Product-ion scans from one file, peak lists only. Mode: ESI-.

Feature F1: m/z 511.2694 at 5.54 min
(79.054,45)|(96.856,6)|(129.054,13)|(144.987,6)|(193.086,32)|(216.963,32)|(259.133,14)|(285.149,38)|(299.164,36)|(301.180,91)|(365.431,6)|(399.255,25)|(421.238,100)|(436.259,29)|(439.248,10)|(451.285,73)|(470.872,6)|(495.272,25)

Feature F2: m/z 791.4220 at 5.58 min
(59.013,100)|(71.008,16)|(79.901,18)|(103.851,16)|(263.804,20)

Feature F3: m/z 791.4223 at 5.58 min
(59.013,100)|(92.020,24)|(106.888,21)|(121.981,19)|(221.263,28)|(245.734,25)|(249.172,20)|(712.464,24)

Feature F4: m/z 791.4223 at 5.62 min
(143.032,46)|(221.267,65)|(337.388,40)|(405.321,51)|(423.330,100)|(617.454,51)

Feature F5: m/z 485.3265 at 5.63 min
(52.016,2)|(53.925,3)|(200.773,3)|(221.282,4)|(485.327,100)

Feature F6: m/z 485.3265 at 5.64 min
(53.162,82)|(71.638,86)|(75.585,81)|(78.539,94)|(80.200,95)|(164.936,84)|(221.270,100)|(326.311,91)

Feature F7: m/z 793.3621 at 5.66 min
(78.958,58)|(96.968,4)|(152.995,100)|(171.005,17)|(241.217,3)|(315.048,2)|(793.362,5)

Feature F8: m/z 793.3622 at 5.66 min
(78.958,100)|(96.968,9)|(152.995,59)|(171.005,13)|(241.217,3)

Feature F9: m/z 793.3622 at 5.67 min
(78.958,100)|(96.968,7)|(152.995,12)

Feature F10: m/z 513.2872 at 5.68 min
(61.080,83)|(102.938,89)|(103.875,96)|(151.828,99)|(221.279,100)|(438.037,94)

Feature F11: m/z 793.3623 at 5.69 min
(78.958,100)|(96.968,8)|(152.995,58)|(171.005,14)|(241.217,3)

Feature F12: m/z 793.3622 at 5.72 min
(78.958,100)|(96.968,7)|(152.995,59)|(171.005,14)|(241.217,3)
